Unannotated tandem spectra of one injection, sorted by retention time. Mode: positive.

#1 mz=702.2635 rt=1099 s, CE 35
530.7800 (100), 579.8198 (60), 562.0947 (32), 665.3464 (30), 259.0758 (21), 567.1152 (12), 469.8512 (10), 685.0071 (9), 684.2141 (9), 683.5023 (8), 482.2116 (7), 464.1804 (7), 554.4271 (4), 579.1288 (4), 590.0233 (4)

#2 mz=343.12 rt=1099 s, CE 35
324.8893 (100), 162.9370 (6), 306.9818 (5), 289.0103 (2), 306.0884 (2)

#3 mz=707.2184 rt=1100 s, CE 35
365.1254 (100), 366.1714 (66)

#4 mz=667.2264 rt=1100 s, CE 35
648.7805 (100), 568.9975 (62), 365.4022 (38), 487.0971 (29), 366.2329 (28), 325.0681 (18), 504.9312 (18), 486.4969 (13)

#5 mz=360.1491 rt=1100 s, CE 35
343.8256 (100), 325.8422 (19), 352.7871 (9), 350.1035 (7), 307.3230 (7), 163.0493 (4), 332.1641 (4), 324.9277 (4), 337.8132 (2), 180.7833 (2), 336.7878 (2)

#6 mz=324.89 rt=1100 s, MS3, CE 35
304.8725 (100)

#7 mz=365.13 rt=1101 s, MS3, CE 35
305.1487 (100), 347.2414 (81), 203.1584 (21), 306.1574 (16)

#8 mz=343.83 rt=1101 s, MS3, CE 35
272.2186 (100), 325.1972 (96), 229.3745 (21)

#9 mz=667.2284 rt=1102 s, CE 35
486.7717 (100), 649.0190 (25), 342.4049 (17)

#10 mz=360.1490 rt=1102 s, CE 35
344.0533 (100), 325.9811 (20), 352.7742 (18), 342.8454 (16), 329.3290 (6), 307.9373 (5), 339.8094 (3), 318.8315 (3), 281.2919 (3)

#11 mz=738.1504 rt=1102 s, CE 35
456.1573 (100), 679.0193 (17), 567.3770 (12), 720.4052 (10), 481.0866 (9), 701.4684 (7), 395.8453 (6), 619.2309 (5), 719.6551 (4), 379.1734 (4), 397.0428 (4), 675.9231 (3)

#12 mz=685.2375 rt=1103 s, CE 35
596.9936 (100), 325.1625 (70), 342.2098 (31), 628.1420 (22), 514.8713 (10)

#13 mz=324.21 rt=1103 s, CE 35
268.2307 (100), 212.1147 (5)

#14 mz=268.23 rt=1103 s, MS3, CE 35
212.1111 (100), 252.1321 (5)

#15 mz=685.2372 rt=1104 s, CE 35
667.8689 (100), 514.5720 (82), 486.5432 (78), 342.8157 (24), 411.3729 (23)

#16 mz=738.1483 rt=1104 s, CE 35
456.0829 (100), 720.3444 (36), 537.1810 (34), 678.8139 (25), 438.2006 (22), 618.4920 (16), 678.0331 (16), 509.7661 (16), 467.6926 (16), 276.1768 (14), 396.2329 (13), 688.4692 (12), 337.1215 (9), 379.1277 (7), 679.4813 (7), 619.1347 (7), 276.8825 (6), 455.1397 (4)

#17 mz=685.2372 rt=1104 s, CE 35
515.6744 (100), 627.7119 (74), 668.8967 (43), 357.3157 (41), 507.2589 (33), 417.9177 (18)

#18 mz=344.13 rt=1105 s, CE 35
325.8609 (100), 246.0425 (11), 327.1927 (9), 271.9296 (9), 164.0294 (8), 273.2961 (7), 332.9699 (6), 337.7014 (6), 307.7960 (3), 283.9222 (3), 324.7307 (2)

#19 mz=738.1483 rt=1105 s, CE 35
619.1688 (100), 456.1375 (47), 679.3183 (42), 516.3335 (14), 552.6194 (11), 620.2320 (10), 538.3914 (10), 540.0388 (9), 559.0745 (7), 457.0142 (4), 630.0085 (4), 397.1332 (4)

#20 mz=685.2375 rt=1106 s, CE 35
667.9195 (100), 650.0472 (39), 566.2027 (30), 404.2014 (23), 226.9619 (21), 514.3483 (16), 325.8401 (11), 625.6857 (10), 559.0517 (9), 487.6556 (8), 342.7961 (7)

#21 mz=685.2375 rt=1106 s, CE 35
486.7466 (100), 589.4501 (22), 344.7964 (19)

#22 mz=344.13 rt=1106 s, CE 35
325.8327 (100), 163.0200 (18), 314.2921 (15), 292.2779 (14), 326.6706 (7), 337.7036 (7), 241.9136 (5), 244.2397 (5), 164.1379 (5), 324.0019 (4), 310.3367 (4), 327.3922 (3), 237.1136 (3), 335.2101 (3), 287.9859 (2), 308.2739 (2)

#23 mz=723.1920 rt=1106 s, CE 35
483.3729 (100), 228.2887 (56), 364.9928 (19)

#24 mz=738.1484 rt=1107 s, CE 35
619.1188 (100), 397.0781 (23), 457.0652 (20), 679.1356 (18), 456.1931 (11), 577.1380 (8), 721.1703 (7), 538.0016 (5), 568.6021 (4), 630.8884 (4), 486.4406 (4), 541.1763 (3), 557.0519 (3), 499.2592 (3), 648.7275 (3), 709.5612 (2), 661.1088 (2)

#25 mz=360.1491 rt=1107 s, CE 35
342.8742 (100), 324.9999 (19), 162.8813 (2)

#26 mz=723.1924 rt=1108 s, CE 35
381.2178 (100), 604.7702 (68), 555.4348 (39), 570.1653 (27)

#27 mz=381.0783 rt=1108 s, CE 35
291.1497 (100), 290.1129 (94), 311.8691 (90), 362.2996 (65), 320.8843 (21), 164.1385 (18), 345.7842 (16), 308.9378 (13)

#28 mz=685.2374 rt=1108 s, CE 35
649.7553 (100), 648.8777 (69), 667.7087 (60), 324.8806 (59), 487.0646 (54), 659.0325 (48), 506.2288 (45), 564.0656 (40), 344.1656 (35), 626.4003 (32), 342.3718 (30), 488.2994 (30), 343.4254 (22), 362.2463 (16), 408.3121 (16), 355.0377 (14), 450.1340 (13)

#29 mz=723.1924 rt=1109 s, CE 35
563.2354 (100), 554.0419 (73), 515.2213 (59), 706.6017 (36), 383.3760 (27), 609.7232 (17)

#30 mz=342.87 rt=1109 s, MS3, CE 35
323.5334 (100), 324.9585 (48)

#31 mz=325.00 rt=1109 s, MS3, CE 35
97.0786 (100)

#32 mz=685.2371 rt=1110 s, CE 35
342.9064 (100), 667.0341 (76), 325.0276 (34), 429.1478 (30), 649.0981 (27), 486.8557 (21), 342.2822 (14), 399.9965 (11), 468.9792 (10), 505.1241 (10)

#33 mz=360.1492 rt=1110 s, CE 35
343.0474 (100), 342.3517 (16), 325.1454 (14), 306.8184 (7), 306.1622 (3), 163.0098 (2)

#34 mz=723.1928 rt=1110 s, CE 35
381.1964 (100), 673.6942 (48), 610.6932 (7)

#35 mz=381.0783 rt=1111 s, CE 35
345.2333 (100), 290.5300 (81), 363.3317 (58), 263.1682 (54)

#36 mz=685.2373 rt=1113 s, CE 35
666.9244 (100), 343.1009 (37), 486.8874 (25), 325.0182 (19), 648.4883 (16), 666.2679 (11), 504.9480 (11), 439.0497 (10), 667.5388 (10), 468.8536 (9), 649.1578 (6), 565.1970 (6), 519.1804 (5), 668.1896 (5), 355.3374 (4), 399.1352 (3), 565.9871 (2), 402.1898 (2)

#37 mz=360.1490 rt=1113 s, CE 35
342.8705 (100), 325.0282 (15), 306.8246 (14), 162.9066 (5), 324.3621 (3), 305.9745 (3)

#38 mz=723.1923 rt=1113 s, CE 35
381.2182 (100), 624.9814 (51), 485.4202 (24), 552.3393 (13), 519.1624 (6)

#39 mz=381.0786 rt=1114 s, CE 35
291.1425 (100), 290.3492 (79), 374.1316 (40), 322.0234 (34), 320.9044 (29), 312.3193 (23), 336.2062 (19), 363.2856 (19), 352.8043 (17), 264.8141 (12), 299.1779 (10), 234.8369 (6)

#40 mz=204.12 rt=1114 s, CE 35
145.0177 (100), 59.9583 (6), 186.0659 (4), 125.9742 (3)

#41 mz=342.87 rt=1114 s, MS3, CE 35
324.9599 (100), 319.3917 (18)

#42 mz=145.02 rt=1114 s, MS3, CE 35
84.9304 (100)

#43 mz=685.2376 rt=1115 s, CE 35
666.9593 (100), 505.0234 (68), 342.9178 (66), 325.0634 (50), 648.8249 (47), 565.0551 (34), 614.8083 (13), 583.1756 (13), 488.0710 (10), 566.9972 (8), 486.8594 (7)

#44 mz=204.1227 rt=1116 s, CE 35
144.9569 (100), 185.9454 (3)

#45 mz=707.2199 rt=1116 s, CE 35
365.1773 (100), 687.8962 (5), 581.3195 (4)

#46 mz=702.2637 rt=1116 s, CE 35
685.0809 (100), 605.3489 (55), 565.0815 (48), 667.2822 (19), 567.1461 (12), 644.1736 (11), 626.8870 (7)

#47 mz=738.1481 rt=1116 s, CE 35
619.1027 (100), 538.1310 (52), 456.1301 (31), 678.8752 (31), 396.8939 (30), 457.2048 (30), 567.8660 (26), 577.0742 (18), 276.9982 (10), 620.1851 (8), 499.0400 (8), 709.1710 (7), 710.0547 (6), 336.9709 (6), 680.1590 (6), 384.8215 (6), 721.0504 (5), 439.2501 (4)

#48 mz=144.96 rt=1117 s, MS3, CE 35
84.9076 (100)

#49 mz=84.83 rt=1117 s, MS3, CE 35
57.0769 (100)

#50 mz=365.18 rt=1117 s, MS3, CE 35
347.1633 (100), 305.1554 (83), 304.0762 (7), 185.0231 (3), 245.0608 (3)

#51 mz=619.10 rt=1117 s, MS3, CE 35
396.9586 (100), 498.9843 (53), 529.0527 (31), 277.0227 (20), 421.1970 (9), 559.1198 (8), 330.9766 (8), 336.8652 (7), 349.0777 (5), 379.1880 (4), 493.2783 (4), 205.0566 (3), 301.1221 (3), 589.3139 (2), 235.0043 (2)

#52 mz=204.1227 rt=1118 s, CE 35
144.9293 (100), 84.9395 (64), 59.9998 (7), 186.0107 (2)

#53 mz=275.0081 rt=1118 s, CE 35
233.9106 (100), 230.7195 (3), 186.8072 (2)

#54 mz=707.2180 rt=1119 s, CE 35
365.2665 (100)

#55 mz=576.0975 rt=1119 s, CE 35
456.1526 (100), 486.1171 (44), 396.0823 (40), 455.5491 (13), 438.2371 (12), 539.9273 (10), 558.0573 (9), 557.3575 (9), 559.3325 (6), 421.1264 (5), 518.7149 (4), 542.3966 (4), 471.7784 (3), 396.9617 (3), 429.2892 (3), 390.9070 (3), 468.1971 (2), 261.9670 (2)

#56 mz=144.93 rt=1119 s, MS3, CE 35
84.8585 (100)

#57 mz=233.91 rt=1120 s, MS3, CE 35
205.8143 (100)

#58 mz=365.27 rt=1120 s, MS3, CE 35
347.2473 (100), 305.2259 (94), 203.0699 (15), 296.6805 (9), 185.1322 (3)

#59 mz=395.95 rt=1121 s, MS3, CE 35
335.9946 (100), 276.1227 (47), 233.9446 (47), 276.9402 (23), 377.7997 (23), 317.8835 (22), 337.0269 (20), 306.0241 (11), 365.7473 (7), 173.9585 (6), 203.8298 (4), 289.6578 (4), 156.8233 (3), 251.7413 (3), 261.6410 (2), 287.7786 (2), 320.3211 (2)

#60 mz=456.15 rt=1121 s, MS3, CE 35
396.6769 (100), 438.2769 (79), 397.2791 (16), 143.6078 (10), 277.3055 (6)

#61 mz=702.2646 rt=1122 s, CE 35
643.1158 (100), 596.9726 (87), 247.1808 (56), 618.8647 (50), 600.9413 (47), 665.9901 (46), 534.0069 (32), 612.8076 (31), 533.2549 (24), 531.7665 (17), 685.0671 (14), 302.3420 (12), 604.7888 (8)

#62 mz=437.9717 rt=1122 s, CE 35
394.0266 (100)

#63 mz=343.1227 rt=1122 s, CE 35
324.9634 (100), 333.7447 (10), 162.8966 (9), 330.4062 (8), 306.8878 (7), 247.0128 (5), 180.9174 (5), 326.3686 (5), 270.9612 (5), 284.2610 (4), 162.1113 (3), 334.9605 (3), 229.2819 (3), 269.3101 (2), 192.8954 (2), 316.9279 (2)

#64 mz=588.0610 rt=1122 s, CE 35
397.0633 (100), 336.8480 (36), 277.0782 (24), 571.1766 (17), 427.1111 (8), 545.0916 (6), 319.0209 (6), 330.9915 (6), 348.9535 (5), 529.1722 (4), 570.4505 (4), 379.1893 (3), 307.0581 (2)

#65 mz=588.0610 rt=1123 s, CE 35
544.0620 (100), 395.0535 (38), 396.1788 (20), 570.1384 (14), 398.0386 (14), 402.2416 (13), 335.0200 (12), 361.7490 (6), 569.1935 (6), 556.0991 (6), 380.1804 (5), 491.5269 (5), 274.8856 (5), 425.0822 (4), 378.2729 (3), 336.0394 (3), 302.0560 (3), 528.9815 (2)

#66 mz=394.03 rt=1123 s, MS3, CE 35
348.0280 (100), 329.9855 (65), 303.8895 (64), 201.9351 (53), 285.9879 (17), 332.0244 (15), 375.9931 (9), 259.9530 (7), 357.8392 (5), 241.8618 (4), 219.9312 (4), 213.9846 (4)

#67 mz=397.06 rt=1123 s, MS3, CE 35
336.9131 (100), 330.9461 (50), 276.9944 (44), 348.9747 (26), 318.9230 (18), 379.1713 (9), 288.8774 (8), 271.0940 (4), 307.2440 (3), 229.0098 (3)

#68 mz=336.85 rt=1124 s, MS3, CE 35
276.9282 (100), 235.0558 (10), 324.1390 (9)

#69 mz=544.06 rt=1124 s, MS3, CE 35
398.1025 (100), 379.8215 (93), 305.8945 (85), 276.1461 (53), 343.8945 (35)

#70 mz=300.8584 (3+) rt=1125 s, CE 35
295.1853 (100), 289.5501 (54), 377.5239 (40), 386.4730 (32), 368.5714 (25), 376.5553 (19), 320.8406 (15), 367.5686 (12), 242.3725 (10), 384.3939 (9), 378.6208 (9), 257.9637 (8), 270.2838 (8), 247.9735 (7), 389.2689 (7), 283.4845 (7), 312.3980 (6), 148.0190 (5)

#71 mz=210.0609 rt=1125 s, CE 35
192.8662 (100), 174.9704 (6)

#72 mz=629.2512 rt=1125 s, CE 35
612.2474 (100), 611.3878 (79), 483.2592 (46), 484.2272 (36), 594.2433 (32), 369.1212 (23), 372.2764 (14), 354.2728 (10), 261.1743 (7), 389.2782 (7), 501.2002 (6), 595.2374 (5), 243.1912 (4), 455.1489 (4), 355.2238 (3), 438.1969 (2), 244.1170 (2), 226.1061 (2)

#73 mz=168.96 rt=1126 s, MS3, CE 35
140.9574 (100), 151.9564 (34), 125.9978 (4)

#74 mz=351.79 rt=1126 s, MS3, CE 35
342.5004 (100), 343.4581 (77), 333.8319 (27), 329.5455 (18), 148.0697 (17), 324.6628 (15), 264.6735 (15), 320.9915 (12), 255.2691 (10), 301.2826 (9), 330.3194 (7), 269.2917 (7), 278.8589 (7), 320.1057 (6), 185.9801 (6), 130.0212 (5), 325.9014 (5), 160.8738 (5)

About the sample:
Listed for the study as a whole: food metagenome, blank sample
Acquired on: LTQ-FT (Thermo Fisher Scientific)
Sample: organism: food metagenome; food: Yogurt
Project: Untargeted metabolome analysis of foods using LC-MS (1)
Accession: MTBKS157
